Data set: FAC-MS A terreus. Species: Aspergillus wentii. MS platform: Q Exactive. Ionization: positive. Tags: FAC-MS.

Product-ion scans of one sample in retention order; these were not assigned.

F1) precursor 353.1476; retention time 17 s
strong (>30%): 219.0538
medium (5-30%): 237.0642 220.0571 191.0589 173.0483
weak (<5%): 330.9201 321.9191 307.1425 232.9279 230.1399 214.9174 147.0326 109.1013 102.0917 95.0859 93.0704 84.9602 83.0861 81.0705 74.0971 70.0658 69.0706

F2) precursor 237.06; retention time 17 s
strong (>30%): 219.0536 191.0587 173.0482
medium (5-30%): 209.0693 192.0620 177.9574 172.9520 154.9414 147.0326 136.9309 129.0222
weak (<5%): 220.0573 195.9679 191.0214 182.0002 173.0119 172.9427 165.0432 160.9741 154.9321 103.0069 56.9655

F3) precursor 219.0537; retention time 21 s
strong (>30%): 191.0587 173.0483 147.0326
medium (5-30%): 219.0537 209.0693 192.0621 172.9520 165.0432 154.9414 136.9309 129.0222 103.0069
weak (<5%): 175.0814 174.0514 170.0409 163.0275 148.0359 121.0173 84.9965 56.9655

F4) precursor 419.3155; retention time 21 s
strong (>30%): 149.0231 71.0862
medium (5-30%): 232.9279 214.9173 150.0265 108.0446 85.1017 57.0706
weak (<5%): 326.0282 319.1941 313.2038 303.0060 295.1940 287.0126 250.9381 216.9502 191.0588 186.9227 167.0336 95.0858 86.0968 69.0705

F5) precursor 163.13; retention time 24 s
strong (>30%): 105.0337 100.0246 82.0143
medium (5-30%): 145.0169 123.0403 119.0016 118.0349 100.9912 89.0601 57.0706 56.9655
weak (<5%): 145.0646 145.0343 121.9579 119.0541 110.0490 107.0704 106.0371 84.9601 83.0860 74.0606 73.0290

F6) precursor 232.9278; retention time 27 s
strong (>30%): 191.0588 191.0222 173.0483 163.0275 147.0326 84.9602
medium (5-30%): 232.9277 214.9172 210.9506 204.0077 193.0475 186.9225 175.9764 175.0640 163.9763 161.9607 160.9741 158.9276 145.0170 132.9027 131.9504 117.9713

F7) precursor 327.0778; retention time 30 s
strong (>30%): 327.0769
medium (5-30%): 305.0381 287.0281 251.0462 233.0357 222.8987 204.8884 193.0544 191.0587 173.0482 153.0696 98.9844
weak (<5%): 287.0106 281.0279 261.0124 243.0021 240.9081 229.1009 211.0649 181.0343 95.0494 84.9601

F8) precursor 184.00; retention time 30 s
strong (>30%): 125.9862 84.9601
medium (5-30%): 143.9966 141.9584 120.9809 119.9604 119.0016 113.9638 102.9705 100.9913
weak (<5%): 137.9708 137.0120 119.9877 117.9798 105.0337 101.9501 99.9694 98.9845 95.0859 69.0341 60.9584 56.9655

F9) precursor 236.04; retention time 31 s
strong (>30%): 219.0537 191.0588 173.0483 154.9414
medium (5-30%): 209.0694 207.0312 195.9680 182.0000 177.9574 172.9521 147.0326 136.9309
weak (<5%): 217.1949 195.0446 191.0210 189.0207 179.1063 173.0117 172.9428 165.0433 163.0049 129.0223

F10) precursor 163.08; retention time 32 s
strong (>30%): 105.0336 100.0245 82.0142
medium (5-30%): 145.0168 123.0402 121.9578 119.0015 118.0349 100.9912 89.0600 84.9601 57.0706 56.9655
weak (<5%): 145.0644 125.9861 119.0540 110.0489 107.0704 106.0369 102.9704 83.0859 73.0289

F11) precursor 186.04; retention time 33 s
strong (>30%): 125.9861 84.9601
medium (5-30%): 163.0273 145.0169 143.9965 120.9808 119.0015 102.9704 100.9912 56.9655
weak (<5%): 163.9398 146.0859 145.0342 145.0092 126.9895 119.9752 117.9797 109.1012 107.0856 105.0386 85.9634 81.0703

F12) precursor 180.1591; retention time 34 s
strong (>30%): 97.9916 56.9655
medium (5-30%): 163.0275 145.0170 116.9860 116.0020 98.9756
weak (<5%): 139.9631 139.9238 134.9963 128.0192 123.0804 123.0440 121.1012 119.0016 111.9685 105.0337 100.9913 98.9616 89.0601 84.9601 74.9759

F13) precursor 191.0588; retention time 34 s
strong (>30%): 149.9525 128.0191 110.0088 105.9632
medium (5-30%): 149.9305 149.0231 108.9044 100.0246 82.0143 59.0499
weak (<5%): 191.0586 174.0547 167.9631 163.0275 151.0349 150.0264 147.0326 146.0296 145.0170 118.9840 86.9931 84.9602

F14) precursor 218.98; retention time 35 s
strong (>30%): 191.0587 173.0482 147.0325
medium (5-30%): 209.0692 172.9520 165.0431 154.9413 136.9309 129.0222 103.0069
weak (<5%): 192.0620 182.0051 174.0516 170.0408 163.0276 148.0357 145.0169 121.0171 89.0601 84.9965 84.9601 56.9655

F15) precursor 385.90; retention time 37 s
strong (>30%): 232.9278 214.9173
medium (5-30%): 367.3353 303.0061 274.9056 256.8951 250.9387 219.0536 191.0590 186.9227 95.0859 84.9602 81.0704 74.0970 69.0705
weak (<5%): 327.0760 216.9502 206.9285 204.9326 188.9180 97.0651 67.0549

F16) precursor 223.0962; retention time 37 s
strong (>30%): 149.0230
medium (5-30%): 177.0542 150.0264 141.9583 113.9637
weak (<5%): 200.9720 195.0516 182.9616 182.9020 159.9688 159.9455 156.9823 155.9744 151.0254 140.9614 137.9639 119.0015 116.9859 100.9912 98.9756 88.0760 84.9601

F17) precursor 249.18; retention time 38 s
strong (>30%): 191.0586 161.0957
medium (5-30%): 227.0349 209.0247 203.1060 184.9692 176.1192 173.0482 163.0275 162.0990 160.1243 150.0672 147.0326 145.0169 125.9862 118.0777 84.9601
weak (<5%): 231.1006 209.0689 174.0032 143.9964 133.1009

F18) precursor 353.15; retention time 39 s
strong (>30%): 219.0535
medium (5-30%): 237.0640 220.0568 191.0586 173.0481
weak (<5%): 307.1419 248.9000 232.9276 230.8892 230.1397 216.9505 214.9171 209.0691 195.0699 192.0617 177.0594 147.0325 95.0858 84.9601 81.0703 74.0970 69.0705

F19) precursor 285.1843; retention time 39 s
strong (>30%): 285.1844 257.1895 203.0588
medium (5-30%): 267.1739 243.1741 229.1220 222.9684 221.0693 220.9431 215.1064 204.0622 202.8952 193.0745 187.1115 175.0639 160.9762 124.9999 102.9705 98.9845 95.0859 84.9602 63.0003

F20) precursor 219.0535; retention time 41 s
strong (>30%): 191.0587 173.0482 147.0326
medium (5-30%): 219.0536 209.0692 192.0620 172.9520 165.0431 154.9413 136.9309 129.0222 103.0069 84.9965
weak (<5%): 182.0055 174.0515 163.0274 148.0359 145.0169 121.0173 89.0601 84.9602 56.9655

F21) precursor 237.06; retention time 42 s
strong (>30%): 219.0535 191.0586 173.0482 172.9519 154.9413
medium (5-30%): 209.0692 195.9678 181.9999 177.9572 172.9425 147.0325 136.9308 129.0221
weak (<5%): 237.0640 220.0570 192.0620 191.0211 190.9624 173.0118 165.0431 160.9740 103.0069

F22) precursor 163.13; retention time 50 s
strong (>30%): 100.0246 82.0143
medium (5-30%): 145.0170 123.0403 121.9579 119.0016 118.0350 105.0337 89.0601 57.0706
weak (<5%): 145.0645 141.0506 119.0541 110.0490 107.0705 106.0370 100.9913 84.9601 83.0860 74.0606 73.0290 56.9655

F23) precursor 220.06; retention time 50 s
strong (>30%): 191.0587 173.0483 147.0326
medium (5-30%): 209.0692 203.0587 192.0621 179.9903 175.0639 174.0517 172.9520 165.0432 154.9414 148.0358 129.0222 103.0069 84.9602 56.9655
weak (<5%): 220.0570 203.0759 121.0173 102.9705 84.9965

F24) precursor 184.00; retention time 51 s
strong (>30%): 125.9862 84.9601
medium (5-30%): 143.9966 141.9584 120.9808 119.0016 113.9638 102.9705 100.9913
weak (<5%): 137.9707 131.9742 119.9878 119.9604 117.9798 101.9844 101.9501 99.9694 98.9845 72.9377 69.0341 60.9584 56.9655

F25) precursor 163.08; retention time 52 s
strong (>30%): 100.0246 82.0142
medium (5-30%): 145.0169 123.0402 119.0016 118.0349 105.0337 89.0601 84.9601 57.0706
weak (<5%): 145.0645 125.9862 122.0711 121.9579 119.0541 110.0490 107.0704 102.9705 100.9912 83.0860 73.0290 56.9655

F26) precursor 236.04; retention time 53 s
strong (>30%): 219.0535 191.0586 173.0481 172.9519 154.9413
medium (5-30%): 209.0692 207.0310 195.9678 189.0204 181.9998 177.9572 163.0048 147.0325 136.9308
weak (<5%): 191.0209 179.1062 173.0117 172.9770 172.9427 165.0430 160.9740 129.0222

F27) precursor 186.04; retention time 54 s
strong (>30%): 84.9601
medium (5-30%): 163.0274 145.0169 143.9965 125.9861 120.9808 119.0015 102.9705 100.9912 56.9655
weak (<5%): 163.9399 145.0342 145.0091 128.9506 126.9895 119.9752 117.9798 109.1013 107.0857 105.0386 101.9648 85.9634

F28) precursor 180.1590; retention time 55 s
strong (>30%): 97.9916 56.9655
medium (5-30%): 116.9859 116.0019 98.9756
weak (<5%): 163.0274 145.0169 139.9629 134.9962 128.0191 121.1012 119.0016 116.9720 111.9684 110.0088 107.0704 105.0337 98.9950 98.9616 89.0601 84.9601 74.9759

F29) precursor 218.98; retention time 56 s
strong (>30%): 191.0587 173.0482 147.0325
medium (5-30%): 209.0693 172.9520 165.0431 154.9413 136.9309 129.0222 103.0069
weak (<5%): 192.0620 177.9572 175.0809 174.0514 170.0411 163.0274 148.0358 145.0170 89.0601 84.9965 84.9601 56.9655

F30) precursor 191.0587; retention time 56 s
strong (>30%): 149.9525 149.9305 128.0191 110.0088 105.9631
medium (5-30%): 149.0231 108.9043 100.0246 82.0142 59.0499
weak (<5%): 191.0586 174.0546 167.9629 163.0274 151.0349 150.0264 147.0325 146.0295 145.0168 105.0035 86.9931 84.9601

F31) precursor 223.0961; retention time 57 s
strong (>30%): 149.0231
medium (5-30%): 177.0542 150.0264 141.9584 113.9637
weak (<5%): 200.9719 195.0516 182.9617 182.9021 178.0576 159.9688 159.9455 156.9823 155.9743 151.0253 140.9614 137.9639 119.0016 116.9860 100.9913 98.9756 84.9601

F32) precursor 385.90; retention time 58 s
strong (>30%): 232.9277 214.9171
medium (5-30%): 341.0929 327.0773 303.0052 256.8939 250.9383 238.8840 219.0533 216.9500 191.0587 188.9179 186.9225 95.0858 84.9601 74.0969
weak (<5%): 367.3344 274.9049 159.1164 148.8647 109.0649 81.0703

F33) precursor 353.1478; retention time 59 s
strong (>30%): 219.0535
medium (5-30%): 220.0568 191.0586 173.0482
weak (<5%): 330.9184 321.9185 307.1419 289.0434 248.9001 237.0639 232.9276 230.8893 230.1393 214.9171 209.0691 192.0622 177.0594 147.0325 95.0859 84.9601 83.0859 74.0970

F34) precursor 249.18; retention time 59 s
strong (>30%): 209.0248 191.0587 173.0482 161.0958
medium (5-30%): 231.1009 227.0351 209.0692 184.9693 179.9905 176.1193 163.0275 162.0990 160.1244 150.0673 147.0326 145.0169 125.9862 118.0778 84.9602
weak (<5%): 203.1065 202.9800 102.9705

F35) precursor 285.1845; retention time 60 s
strong (>30%): 285.1843 257.1895 203.0587
medium (5-30%): 267.1739 258.1933 243.1740 229.1585 229.1221 222.9685 221.0692 220.9434 215.1063 204.0621 179.0015 175.0639 160.9762 124.9998 98.9844 84.9602 63.0003
weak (<5%): 202.8947 102.9705

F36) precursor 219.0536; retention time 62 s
strong (>30%): 191.0587 173.0482 147.0326
medium (5-30%): 219.0536 209.0694 192.0620 172.9520 165.0432 154.9413 136.9309 129.0222 103.0069 84.9965
weak (<5%): 195.0631 174.0515 170.0408 163.0274 148.0358 145.0169 89.0602 84.9601 56.9655

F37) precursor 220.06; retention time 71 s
strong (>30%): 191.0587 173.0482 147.0326
medium (5-30%): 209.0694 203.0587 192.0621 179.9903 175.0639 174.0516 172.9520 165.0432 154.9414 148.0358 129.0222 103.0069 84.9601 56.9655
weak (<5%): 220.0570 203.0758 175.0810 121.0172 84.9965

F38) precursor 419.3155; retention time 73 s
strong (>30%): 149.0231 71.0861
medium (5-30%): 232.9277 214.9171 150.0264 108.0445 85.1016 57.0706
weak (<5%): 326.9817 313.2034 308.9727 295.1945 291.7758 250.9378 219.0537 191.0587 186.9225 167.0338 84.9600

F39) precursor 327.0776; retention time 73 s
strong (>30%): 327.0771
medium (5-30%): 305.0381 287.0284 251.0464 233.0358 222.8990 204.8884 193.0546 191.0588 153.0697 98.9845
weak (<5%): 309.0228 281.0280 261.0128 243.0025 240.9087 229.1009 228.0928 211.0651 173.0485 171.0804 84.9602

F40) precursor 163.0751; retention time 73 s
strong (>30%): 100.0246 82.0143
medium (5-30%): 163.0750 145.0170 123.0403 118.0349 105.0337 89.0601 84.9601 57.0706
weak (<5%): 145.0645 125.9861 121.9579 119.0541 119.0016 110.0490 107.0705 102.9705 100.9913 83.0860 73.0290 56.9655

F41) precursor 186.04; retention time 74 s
strong (>30%): 125.9862 84.9601
medium (5-30%): 163.0274 145.0170 143.9966 120.9808 119.0016 102.9705 56.9655
weak (<5%): 163.9399 146.0859 145.0343 128.9507 126.9895 119.9752 117.9797 109.1013 107.0857 105.0387 100.9913 85.9635 81.0704

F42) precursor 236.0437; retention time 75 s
strong (>30%): 219.0535 191.0587 173.0482 172.9519 154.9413
medium (5-30%): 209.0692 207.0311 195.9676 195.0443 190.9624 189.0206 181.9995 177.9572 173.0117 163.0048 147.0325 136.9308
weak (<5%): 191.0211 179.1062 165.0432 154.9663 129.0222

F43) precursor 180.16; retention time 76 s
strong (>30%): 97.9916 56.9655
medium (5-30%): 116.0019
weak (<5%): 163.0274 145.0169 139.9876 139.9238 128.0191 116.9859 116.9719 111.9685 105.0337 98.9950 98.9756 98.9616 89.0601 84.9601 74.9759

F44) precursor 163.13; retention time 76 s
strong (>30%): 100.0246 82.0142
medium (5-30%): 123.0403 118.0349 105.0337 89.0601 57.0706
weak (<5%): 145.0645 145.0170 141.0506 121.9578 119.0541 119.0016 110.0489 107.0704 106.0371 100.9913 84.9601 83.0860 74.0606 73.0290 56.9655

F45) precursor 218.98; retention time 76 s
strong (>30%): 191.0586 173.0482 147.0325
medium (5-30%): 209.0692 172.9519 165.0431 154.9413 136.9309 129.0221 103.0069
weak (<5%): 192.0620 190.9624 182.0050 177.9573 174.0513 170.0407 131.0013 121.0172 89.0602 84.9965 84.9602 56.9655

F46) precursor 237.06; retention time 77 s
strong (>30%): 219.0536 191.0587 173.0482 172.9520 154.9414
medium (5-30%): 209.0693 195.9677 192.0621 181.9996 177.9573 173.0117 147.0326 136.9309 129.0222
weak (<5%): 220.0570 191.0213 190.9625 172.9770 165.0431 160.9740 155.0012 154.9663

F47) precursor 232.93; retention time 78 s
strong (>30%): 191.0586 191.0221 173.0481 163.0274 147.0325
medium (5-30%): 204.0075 193.0473 175.9763 163.9763 161.9606 160.9738 149.9608 149.9525 145.9659 145.0169 132.9025 131.9503 129.0220 117.9712 105.9631 103.0069 84.9601

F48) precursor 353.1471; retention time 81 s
strong (>30%): 219.0536
medium (5-30%): 237.0641 220.0569 191.0587 173.0483
weak (<5%): 330.9186 321.9192 307.1423 255.0475 248.8996 232.9279 230.8896 214.9171 209.0696 192.0621 177.0596 147.0326 103.0756 95.0858 84.9602 81.0704 74.0970

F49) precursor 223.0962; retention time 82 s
strong (>30%): 149.0230
medium (5-30%): 177.0542 150.0263 141.9583 113.9637
weak (<5%): 195.0515 182.9021 178.0575 159.9687 159.9455 156.9823 155.9743 154.9413 151.0253 137.9639 119.0015 117.9812 116.9859 99.9708 98.9756 88.0761 84.9601

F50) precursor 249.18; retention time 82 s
strong (>30%): 191.0586 161.0957
medium (5-30%): 231.1009 209.0247 203.1064 202.9796 184.9693 179.9903 176.1193 173.0482 163.0273 162.0991 160.1243 150.0672 147.0325 145.0170 125.9862 118.0777 84.9601
weak (<5%): 227.0351 166.9586 133.1009

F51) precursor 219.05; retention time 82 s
strong (>30%): 191.0587 173.0482 154.9413 147.0325
medium (5-30%): 219.0536 209.0693 192.0618 172.9519 165.0432 136.9309 129.0222 103.0069
weak (<5%): 195.9678 182.0053 177.9575 174.0513 170.0408 145.0168 89.0600 84.9965 84.9602 56.9655

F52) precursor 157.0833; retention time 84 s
strong (>30%): 157.0833 56.9655
medium (5-30%): 115.9642 97.9917
weak (<5%): 139.1116 139.0751 133.0494 117.0911 116.0707 116.0021 113.0362 111.0806 110.0715 106.9922 105.0387 104.0309 97.0651 93.0703 74.9315 73.0654 69.0705 60.0451

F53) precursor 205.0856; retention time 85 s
strong (>30%): 163.0276 149.0232 145.0171
medium (5-30%): 187.0815 177.0789 176.0826 163.9401 150.0265 119.0017 100.9913 57.0707 56.9656
weak (<5%): 181.9880 179.0493 164.0308 146.0204 140.9970 133.0075 131.0189 128.9507 87.0445 84.9602

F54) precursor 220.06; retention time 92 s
strong (>30%): 191.0587 173.0483 147.0326
medium (5-30%): 209.0694 203.0759 203.0589 192.0621 179.9903 175.0812 175.0640 174.0516 172.9520 165.0432 154.9414 148.0359 129.0222 103.0069 84.9602 56.9655
weak (<5%): 161.9799 136.9310 89.0601

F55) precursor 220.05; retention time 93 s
strong (>30%): 191.0587 173.0482 147.0325
medium (5-30%): 209.0692 203.0587 192.0620 179.9903 175.0811 175.0638 174.0515 172.9520 165.0431 154.9413 148.0358 129.0222 103.0069 84.9601 56.9655
weak (<5%): 203.0759 136.9309 121.0172 102.9705

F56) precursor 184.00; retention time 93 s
strong (>30%): 125.9862 84.9601
medium (5-30%): 143.9966 141.9584 137.9708 119.9604 119.0016 113.9638 102.9705 101.9501 100.9913
weak (<5%): 160.9867 142.9762 131.9741 120.9809 119.9877 117.9798 99.9695 98.9845 69.0341 60.9584 56.9655

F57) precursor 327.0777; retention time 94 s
strong (>30%): 327.0773
medium (5-30%): 287.0277 251.0464 233.0360 193.0547 191.0589 153.0698 98.9846
weak (<5%): 305.0383 281.0286 262.9220 261.0128 260.1125 243.0025 229.1013 228.0934 222.8993 219.0535 211.0652 204.8888 173.0484 95.0495

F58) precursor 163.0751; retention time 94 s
strong (>30%): 105.0337 100.0246 82.0142
medium (5-30%): 163.0750 145.0170 123.0403 119.0016 118.0349 89.0601 84.9601 57.0706
weak (<5%): 145.0645 125.9862 121.9578 119.0541 107.0704 106.0370 102.9705 100.9912 83.0860 73.0289 56.9655

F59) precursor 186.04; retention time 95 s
strong (>30%): 125.9862 84.9601
medium (5-30%): 163.0274 145.0170 145.0093 143.9966 120.9808 119.0016 102.9705 56.9655
weak (<5%): 163.9399 146.0860 145.0343 128.9507 126.9988 126.9894 109.1014 107.0857 105.0387 100.9913 85.9635 81.0704

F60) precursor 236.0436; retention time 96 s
strong (>30%): 219.0535 191.0586 173.0481 172.9519 154.9413
medium (5-30%): 236.0437 209.0692 207.0310 195.9676 190.9624 189.0204 179.1062 177.9572 173.0117 163.0049 147.0325 136.9308 129.0222
weak (<5%): 191.0212 165.0432 103.0068 101.0600
